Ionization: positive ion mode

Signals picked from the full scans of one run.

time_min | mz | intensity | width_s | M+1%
0.68 | 146.166 | 1.2e2 | 4 | 9
0.70 | 299.898 | 1.0e2 | 2 | -
0.71 | 223.987 | 6.5e2 | 4 | -
0.71 | 639.880 | 5.7e2 | 4 | -
0.71 | 225.986 | 2.7e2 | 3 | -
0.71 | 184.961 | 2.4e2 | 5 | -
0.71 | 268.947 | 2.3e2 | 5 | -
0.71 | 114.989 | 2.1e2 | 5 | -
0.71 | 202.973 | 2.0e2 | 5 | 19
0.71 | 128.021 | 1.5e2 | 4 | -
0.71 | 151.037 | 1.4e2 | 5 | -
0.71 | 526.899 | 1.4e2 | 4 | -
0.71 | 527.889 | 1.3e2 | 3 | -
0.71 | 525.901 | 1.1e2 | 4 | -
0.71 | 611.892 | 1.0e2 | 4 | -
0.71 | 112.969 | 9.3e1 | 5 | -
0.71 | 754.852 | 8.9e1 | 4 | -
0.71 | 498.905 | 8.3e1 | 4 | -
0.72 | 109.998 | 8.1e2 | 3 | -
0.72 | 640.879 | 7.6e2 | 4 | -
0.72 | 638.880 | 6.4e2 | 4 | -
0.72 | 182.960 | 6.2e2 | 4 | -
0.72 | 641.877 | 5.3e2 | 4 | -
0.72 | 200.972 | 4.8e2 | 4 | -
0.72 | 642.875 | 4.4e2 | 3 | -
0.72 | 669.835 | 4.1e2 | 4 | -
0.72 | 671.831 | 4.0e2 | 4 | -
0.72 | 112.005 | 3.9e2 | 5 | -
0.72 | 111.008 | 3.7e2 | 5 | -
0.72 | 382.927 | 3.6e2 | 5 | -
0.72 | 670.836 | 3.4e2 | 3 | -
0.72 | 213.916 | 3.0e2 | 4 | -
0.72 | 672.833 | 2.9e2 | 3 | -
0.72 | 413.880 | 2.8e2 | 3 | -
0.72 | 224.991 | 2.7e2 | 4 | -
0.72 | 643.870 | 2.6e2 | 3 | -
0.72 | 384.925 | 2.6e2 | 3 | -
0.72 | 183.964 | 2.3e2 | 4 | -
0.72 | 383.927 | 2.1e2 | 4 | -
0.72 | 414.882 | 1.6e2 | 3 | -
0.72 | 385.920 | 1.5e2 | 4 | -
0.72 | 524.899 | 1.5e2 | 3 | -
0.72 | 644.860 | 1.5e2 | 3 | -
0.72 | 255.944 | 1.1e2 | 3 | -
0.72 | 755.846 | 1.1e2 | 4 | -
0.72 | 700.796 | 1.1e2 | 3 | -
0.72 | 702.788 | 1.0e2 | 4 | -
0.72 | 584.892 | 9.2e1 | 3 | 53
0.72 | 870.826 | 8.8e1 | 4 | -
0.72 | 645.851 | 8.7e1 | 4 | -
0.72 | 756.846 | 8.6e1 | 3 | -
0.72 | 296.942 | 8.3e1 | 3 | -
0.72 | 555.856 | 8.3e1 | 3 | -
0.73 | 140.963 | 2.5e2 | 5 | -
0.73 | 673.824 | 2.0e2 | 4 | 53
0.73 | 201.975 | 1.8e2 | 4 | -
0.73 | 410.921 | 1.5e2 | 4 | -
0.73 | 415.877 | 1.4e2 | 4 | -
0.73 | 214.916 | 1.4e2 | 4 | -
0.73 | 610.886 | 1.3e2 | 4 | -
0.73 | 231.925 | 1.3e2 | 4 | -
0.73 | 270.946 | 1.2e2 | 4 | -
0.73 | 412.921 | 1.1e2 | 4 | -
0.73 | 269.949 | 1.1e2 | 4 | -
0.73 | 613.873 | 1.1e2 | 4 | -
0.73 | 614.874 | 9.8e1 | 3 | -
0.73 | 411.923 | 9.6e1 | 4 | -
0.73 | 452.899 | 9.4e1 | 4 | -
0.73 | 556.858 | 9.2e1 | 4 | -
0.73 | 869.833 | 9.1e1 | 3 | -
0.74 | 254.942 | 2.6e2 | 5 | -
0.77 | 322.864 | 6.3e2 | 2 | -
0.78 | 274.874 | 5.2e2 | 3 | -
0.78 | 442.797 | 2.4e2 | 3 | -
0.78 | 190.913 | 2.0e2 | 3 | -
0.79 | 544.729 | 1.7e2 | 3 | -
0.79 | 290.846 | 2.8e3 | 4 | 5
0.79 | 206.882 | 1.8e3 | 3 | -
0.79 | 208.886 | 5.4e2 | 4 | -
0.79 | 380.765 | 4.0e2 | 3 | -
0.79 | 542.728 | 3.4e2 | 3 | -
0.79 | 458.769 | 3.1e2 | 3 | -
0.79 | 616.673 | 2.7e2 | 2 | -
0.79 | 632.650 | 2.4e2 | 2 | -
0.79 | 296.807 | 2.3e2 | 2 | -
0.79 | 464.725 | 2.0e2 | 2 | -
0.79 | 718.606 | 1.7e2 | 3 | -
0.79 | 706.600 | 1.6e2 | 2 | -
0.79 | 790.559 | 1.4e2 | 2 | -
0.79 | 786.585 | 1.2e2 | 3 | -
0.79 | 1042.447 | 9.4e1 | 3 | -
0.80 | 122.924 | 1.2e3 | 4 | -
0.80 | 124.924 | 2.3e2 | 4 | -
0.80 | 626.672 | 9.6e1 | 3 | -
0.82 | 208.974 | 5.0e2 | 2 | -
0.82 | 204.871 | 3.3e2 | 2 | -
0.83 | 222.030 | 3.8e2 | 2 | -
0.83 | 175.118 | 2.6e2 | 2 | -
0.84 | 185.033 | 6.0e2 | 2 | -
0.84 | 296.065 | 2.0e2 | 2 | -
0.84 | 105.111 | 1.1e2 | 2 | -
0.85 | 186.018 | 2.7e2 | 2 | -
0.85 | 310.823 | 1.1e2 | 4 | -
0.85 | 446.757 | 9.4e1 | 3 | -
0.85 | 130.047 | 4.4e2 | 3 | 11
0.85 | 219.027 | 2.7e2 | 5 | -
0.85 | 102.054 | 1.4e2 | 4 | -
0.85 | 184.075 | 1.3e2 | 5 | -
0.86 | 215.019 | 2.5e2 | 4 | -
0.86 | 203.053 | 1.2e2 | 4 | -
0.87 | 147.076 | 2.7e2 | 4 | -
0.87 | 104.070 | 1.7e2 | 2 | -
0.89 | 564.212 | 8.7e1 | 2 | -
0.90 | 456.118 | 2.3e2 | 2 | -
0.90 | 457.112 | 2.0e2 | 3 | -
0.90 | 439.140 | 1.1e2 | 2 | -
0.90 | 293.061 | 8.1e2 | 3 | -
0.90 | 138.053 | 4.1e2 | 2 | -
0.92 | 490.177 | 3.8e2 | 3 | 21
0.92 | 116.069 | 3.4e2 | 3 | -
0.93 | 543.129 | 8.6e2 | 3 | 24
0.93 | 335.063 | 4.7e2 | 3 | -
0.93 | 325.110 | 4.7e2 | 2 | -
0.93 | 276.118 | 3.9e2 | 3 | -
0.93 | 127.038 | 2.5e2 | 3 | -
0.93 | 343.123 | 2.4e2 | 3 | -
0.93 | 1407.431 | 1.5e2 | 3 | -
0.93 | 489.193 | 1.5e2 | 3 | -
0.93 | 783.211 | 1.5e2 | 3 | -
0.93 | 123.056 | 1.4e2 | 2 | -
0.93 | 145.050 | 1.3e2 | 3 | -
0.93 | 527.153 | 1.3e2 | 2 | -
0.93 | 161.093 | 1.2e2 | 3 | -
0.93 | 514.126 | 1.1e2 | 3 | -
0.93 | 163.062 | 1.1e2 | 4 | -
0.93 | 1749.539 | 8.5e1 | 2 | -
0.93 | 441.099 | 8.5e1 | 2 | -
0.94 | 348.066 | 1.2e3 | 3 | -
0.94 | 365.101 | 1.0e3 | 5 | 17
0.94 | 723.193 | 6.3e2 | 3 | 29
0.94 | 707.214 | 2.5e2 | 3 | 29
0.94 | 503.208 | 1.8e2 | 2 | -
0.94 | 484.117 | 1.6e2 | 3 | -
0.94 | 325.041 | 1.4e2 | 2 | -
0.94 | 261.041 | 1.2e2 | 3 | -
0.94 | 476.162 | 9.7e1 | 4 | -
0.94 | 1066.316 | 9.7e1 | 2 | -
0.94 | 690.187 | 8.9e1 | 2 | -
0.94 | 696.217 | 8.6e1 | 2 | 64
0.94 | 307.079 | 8.6e1 | 4 | -
0.94 | 738.152 | 8.4e1 | 4 | -
0.95 | 381.062 | 4.0e3 | 4 | -
0.95 | 382.074 | 1.3e3 | 4 | -
0.95 | 383.076 | 1.0e3 | 6 | 20
0.95 | 643.169 | 1.6e2 | 3 | -
0.95 | 279.042 | 1.2e2 | 5 | -
0.95 | 381.647 | 9.4e1 | 2 | -
0.96 | 263.014 | 5.8e2 | 10 | -
0.96 | 613.155 | 1.3e2 | 3 | -
0.96 | 1201.237 | 9.6e1 | 3 | -
0.96 | 805.183 | 9.4e1 | 4 | 37
0.96 | 229.159 | 8.5e1 | 3 | -
0.96 | 277.032 | 2.4e2 | 7 | 13
0.96 | 247.043 | 1.8e2 | 10 | -
0.96 | 843.146 | 8.4e1 | 4 | -
0.97 | 517.004 | 2.2e2 | 8 | 18
0.98 | 118.085 | 2.1e2 | 4 | 10
0.99 | 623.063 | 1.0e2 | 3 | -
0.99 | 227.017 | 8.2e1 | 3 | -
1.14 | 247.043 | 9.1e1 | 9 | -
1.33 | 277.035 | 1.2e2 | 5 | -
1.34 | 348.064 | 1.2e3 | 2 | -
1.34 | 484.115 | 2.6e2 | 3 | -
1.34 | 118.086 | 1.9e2 | 3 | -
1.34 | 146.092 | 9.1e1 | 2 | -
1.34 | 349.074 | 2.4e2 | 3 | -
1.34 | 277.030 | 1.6e2 | 4 | -
1.34 | 364.064 | 1.2e2 | 4 | -
1.34 | 161.093 | 8.8e1 | 3 | -
1.36 | 185.009 | 8.9e1 | 6 | -
1.42 | 150.059 | 1.3e2 | 7 | -
1.45 | 133.033 | 9.3e1 | 7 | -
1.53 | 242.990 | 2.0e2 | 7 | -
1.53 | 169.014 | 1.8e2 | 6 | 12
1.53 | 227.017 | 1.3e2 | 6 | -
1.56 | 393.982 | 2.0e2 | 6 | 17
1.56 | 129.018 | 1.7e2 | 8 | -
1.56 | 437.974 | 1.6e2 | 6 | -
1.56 | 438.979 | 1.2e2 | 6 | -
1.57 | 215.018 | 1.2e2 | 8 | -
1.58 | 139.003 | 1.8e2 | 7 | -
1.70 | 337.092 | 9.9e1 | 7 | -
1.72 | 337.086 | 1.0e2 | 6 | -
1.80 | 165.053 | 5.5e2 | 10 | -
1.80 | 123.042 | 5.0e2 | 6 | 10
1.80 | 166.061 | 9.0e1 | 11 | -
1.82 | 643.168 | 6.0e2 | 3 | 31
1.82 | 322.082 | 4.7e2 | 4 | 29
1.82 | 514.128 | 1.3e2 | 5 | 26
1.82 | 130.051 | 9.9e1 | 4 | -
1.83 | 330.060 | 1.1e2 | 4 | -
1.84 | 332.133 | 2.2e2 | 4 | -
1.86 | 113.035 | 9.3e1 | 4 | -
1.86 | 229.155 | 8.8e1 | 11 | -
1.89 | 136.075 | 2.3e2 | 5 | 13
1.89 | 613.157 | 7.2e2 | 3 | 25
1.89 | 182.079 | 6.3e2 | 6 | -
1.89 | 307.077 | 4.8e2 | 4 | 33
1.89 | 484.113 | 1.6e2 | 5 | -
1.89 | 308.084 | 1.3e2 | 5 | 22
1.89 | 147.045 | 8.8e1 | 6 | -
1.90 | 308.081 | 1.2e2 | 5 | 23
1.90 | 355.070 | 9.0e1 | 5 | -
1.90 | 183.085 | 8.9e1 | 6 | -
1.91 | 101.023 | 1.5e2 | 5 | 8
1.91 | 346.055 | 1.1e2 | 3 | -
1.96 | 132.100 | 4.4e2 | 4 | -
1.97 | 348.071 | 3.7e2 | 4 | 14
2.00 | 269.109 | 4.9e2 | 4 | -
2.00 | 136.061 | 4.2e2 | 4 | 11
2.05 | 132.097 | 5.8e2 | 2 | -
2.06 | 152.057 | 1.6e2 | 4 | -
2.06 | 284.099 | 9.6e1 | 3 | -
2.06 | 133.106 | 8.2e1 | 4 | -
2.13 | 346.114 | 1.6e2 | 3 | -
2.14 | 334.163 | 1.2e2 | 4 | -
2.17 | 229.153 | 1.7e2 | 4 | -
2.28 | 203.140 | 9.8e1 | 2 | -
2.43 | 305.121 | 1.1e2 | 3 | -
2.48 | 247.128 | 1.0e2 | 3 | -
2.56 | 120.074 | 7.7e2 | 2 | -
2.56 | 167.091 | 2.6e2 | 4 | -
2.56 | 121.084 | 1.9e2 | 3 | -
2.56 | 131.051 | 9.3e1 | 4 | -
2.66 | 384.114 | 1.2e2 | 4 | -
2.66 | 203.141 | 8.3e1 | 3 | -
2.69 | 281.150 | 1.8e2 | 2 | -
2.71 | 242.101 | 1.1e2 | 4 | -
2.73 | 404.148 | 1.2e2 | 7 | 25
2.75 | 219.135 | 2.2e2 | 3 | -
2.87 | 233.151 | 1.6e2 | 3 | -
2.87 | 203.141 | 1.6e2 | 3 | -
2.87 | 219.050 | 1.4e2 | 3 | -
2.87 | 259.044 | 1.3e2 | 3 | -
2.92 | 363.162 | 1.0e2 | 4 | -
2.94 | 474.171 | 8.2e2 | 3 | 24
2.94 | 319.136 | 1.7e2 | 2 | -
3.09 | 231.173 | 1.1e2 | 3 | -
3.13 | 229.156 | 1.1e2 | 7 | 15
3.13 | 235.146 | 9.3e1 | 3 | -
3.16 | 448.191 | 9.5e2 | 3 | -
3.22 | 205.095 | 5.4e2 | 3 | -
3.22 | 189.073 | 2.4e2 | 4 | -
3.22 | 413.138 | 1.1e2 | 4 | -
3.22 | 206.103 | 8.7e1 | 3 | -
3.24 | 593.191 | 1.7e2 | 3 | -
3.24 | 307.170 | 1.7e2 | 3 | -
3.29 | 561.240 | 2.8e2 | 3 | 32
3.31 | 359.227 | 1.6e2 | 3 | -
3.36 | 757.223 | 1.3e2 | 3 | 32
3.37 | 231.169 | 2.9e2 | 3 | -
3.48 | 787.231 | 1.7e2 | 3 | 29
3.49 | 693.074 | 1.6e2 | 3 | -
3.53 | 611.158 | 2.1e2 | 4 | 26
3.57 | 347.133 | 1.9e2 | 4 | -
3.58 | 743.208 | 9.2e1 | 3 | 42
3.59 | 438.190 | 1.9e2 | 4 | -
3.60 | 436.174 | 9.5e1 | 13 | -
3.60 | 295.128 | 9.1e1 | 3 | -
3.63 | 582.153 | 3.4e3 | 3 | 31
3.63 | 1161.290 | 5.3e2 | 2 | 59
3.63 | 603.131 | 1.7e2 | 4 | 35
3.63 | 1742.449 | 1.5e2 | 3 | 50
3.63 | 1215.214 | 1.2e2 | 4 | 51
3.64 | 580.139 | 2.4e2 | 3 | -
3.64 | 563.139 | 2.3e2 | 4 | -
3.64 | 613.135 | 1.6e2 | 5 | 35
3.64 | 693.082 | 2.2e2 | 4 | 31
3.66 | 438.190 | 1.8e2 | 4 | -
3.66 | 177.057 | 1.3e2 | 5 | -
3.69 | 449.108 | 1.2e2 | 3 | -
3.70 | 467.117 | 1.1e2 | 4 | -
3.72 | 401.162 | 1.2e2 | 3 | -
3.79 | 408.179 | 2.2e2 | 3 | 24
3.81 | 595.165 | 3.9e2 | 4 | 31
3.81 | 265.156 | 1.4e2 | 3 | -
3.82 | 584.158 | 2.3e2 | 6 | -
3.82 | 603.134 | 2.0e2 | 3 | -
3.83 | 582.152 | 3.2e3 | 7 | -
3.83 | 580.141 | 2.4e2 | 7 | -
3.83 | 1742.449 | 1.2e2 | 3 | -
3.83 | 1183.279 | 1.1e2 | 3 | 64
3.84 | 579.131 | 1.3e2 | 3 | -
3.86 | 727.205 | 2.2e2 | 2 | -
3.87 | 408.179 | 2.9e2 | 3 | 32
3.87 | 603.129 | 2.0e2 | 5 | 41
3.87 | 406.167 | 1.1e2 | 9 | -
3.87 | 634.063 | 9.9e1 | 3 | -
3.88 | 583.156 | 1.0e3 | 6 | -
3.88 | 1161.293 | 3.7e2 | 3 | 59
3.88 | 563.139 | 2.7e2 | 3 | -
3.88 | 245.186 | 2.5e2 | 4 | -
3.88 | 1742.435 | 1.4e2 | 2 | -
3.88 | 579.138 | 1.1e2 | 3 | -
3.88 | 1214.204 | 9.9e1 | 5 | -
3.89 | 245.188 | 2.0e2 | 4 | -
3.90 | 1145.297 | 2.8e2 | 3 | -
3.90 | 422.158 | 1.1e2 | 2 | -
3.91 | 566.156 | 3.2e3 | 3 | 29
3.91 | 547.143 | 3.3e2 | 3 | 25
3.92 | 587.140 | 1.5e2 | 3 | -
3.92 | 1129.304 | 1.5e2 | 3 | 70
3.92 | 233.085 | 1.0e2 | 3 | -
3.92 | 723.088 | 2.3e2 | 3 | -
3.95 | 612.165 | 5.0e3 | 3 | 34
3.95 | 449.105 | 4.9e2 | 3 | 23
3.95 | 665.079 | 1.7e2 | 3 | -
3.95 | 612.729 | 1.6e2 | 2 | -
3.95 | 1274.225 | 1.4e2 | 3 | 92
3.96 | 610.149 | 3.2e2 | 4 | -
3.96 | 643.150 | 2.0e2 | 3 | -
3.96 | 633.142 | 1.9e2 | 4 | 35
3.96 | 664.072 | 1.6e2 | 3 | -
3.96 | 609.145 | 1.4e2 | 3 | -
3.99 | 757.217 | 1.4e2 | 3 | -
4.00 | 422.163 | 1.1e2 | 4 | -
4.00 | 727.211 | 9.6e1 | 2 | -
4.01 | 291.175 | 8.9e1 | 3 | 19
4.02 | 595.164 | 8.0e2 | 3 | 33
4.04 | 610.263 | 9.2e1 | 3 | -
4.05 | 652.807 | 2.5e2 | 2 | 74
4.05 | 357.117 | 1.3e2 | 3 | -
4.07 | 245.186 | 2.8e2 | 3 | 22
4.08 | 566.156 | 2.7e3 | 3 | 29
4.08 | 547.142 | 2.2e2 | 3 | -
4.08 | 587.134 | 2.1e2 | 3 | 38
4.08 | 1151.285 | 8.5e1 | 2 | -
4.10 | 727.208 | 3.7e2 | 3 | 33
4.11 | 787.226 | 1.7e2 | 3 | -
4.12 | 339.067 | 9.5e2 | 3 | 21
4.12 | 611.161 | 4.0e2 | 4 | -
4.13 | 610.265 | 8.3e1 | 7 | -
4.14 | 449.098 | 2.7e3 | 3 | -
4.14 | 450.108 | 8.4e2 | 3 | 27
4.14 | 448.099 | 1.6e2 | 4 | -
4.14 | 431.101 | 1.0e2 | 3 | -
4.15 | 151.040 | 8.9e1 | 3 | -
4.17 | 773.187 | 8.9e1 | 3 | -
4.18 | 587.135 | 2.5e2 | 4 | 32
4.18 | 1182.211 | 1.3e2 | 4 | 103
4.18 | 618.068 | 8.9e1 | 4 | 61
4.19 | 565.127 | 6.5e3 | 2 | -
4.19 | 566.156 | 4.0e3 | 4 | 32
4.19 | 547.142 | 4.8e2 | 4 | 33
4.19 | 1129.303 | 2.7e2 | 3 | 48
4.19 | 1151.281 | 1.8e2 | 3 | 55
4.19 | 1693.452 | 1.7e2 | 3 | 106
4.19 | 567.829 | 1.2e2 | 3 | 64
4.22 | 181.051 | 9.0e1 | 3 | -
4.24 | 597.175 | 9.7e1 | 3 | -
4.25 | 757.220 | 9.1e1 | 5 | -
4.30 | 618.150 | 9.4e1 | 5 | -
4.30 | 433.111 | 6.6e2 | 3 | 25
4.30 | 648.077 | 2.0e2 | 4 | -
4.30 | 596.721 | 1.8e2 | 3 | -
4.30 | 434.114 | 1.8e2 | 3 | -
4.30 | 649.083 | 1.8e2 | 4 | 32
4.30 | 597.399 | 1.7e2 | 3 | 98
4.30 | 552.313 | 8.8e1 | 3 | -
4.31 | 596.168 | 5.3e3 | 4 | 37
4.31 | 1242.233 | 2.0e2 | 3 | 99
4.31 | 1211.305 | 1.9e2 | 3 | 57
4.32 | 617.148 | 2.5e2 | 5 | 32
4.32 | 595.739 | 9.1e1 | 4 | -
4.36 | 480.219 | 1.2e3 | 3 | 32
4.41 | 757.194 | 7.2e3 | 3 | 37
4.41 | 565.155 | 3.7e2 | 3 | -
4.41 | 779.176 | 1.3e2 | 3 | -
4.41 | 395.095 | 1.1e2 | 2 | -
4.44 | 787.203 | 7.8e3 | 3 | 37
4.44 | 626.180 | 5.4e3 | 4 | 34
4.44 | 482.235 | 8.3e2 | 3 | 30
4.44 | 463.122 | 3.3e2 | 3 | 24
4.44 | 1411.384 | 1.3e2 | 3 | 78
4.44 | 628.971 | 9.1e1 | 3 | -
4.44 | 1271.330 | 8.5e1 | 3 | 74
4.45 | 647.159 | 2.1e2 | 4 | 30
4.45 | 678.084 | 1.6e2 | 3 | -
4.45 | 819.193 | 1.1e2 | 6 | 49
4.45 | 1302.259 | 9.4e1 | 3 | 104
4.46 | 678.090 | 1.5e2 | 4 | -
4.46 | 679.094 | 1.3e2 | 4 | 27
4.48 | 480.220 | 1.0e3 | 3 | 28
4.51 | 579.167 | 9.6e1 | 8 | -
4.52 | 483.238 | 1.7e2 | 3 | -
4.52 | 496.219 | 1.2e2 | 4 | -
4.52 | 611.158 | 9.7e1 | 4 | -
4.52 | 483.244 | 1.6e2 | 3 | -
4.53 | 801.225 | 1.1e2 | 4 | 49
4.55 | 683.143 | 2.5e3 | 3 | 31
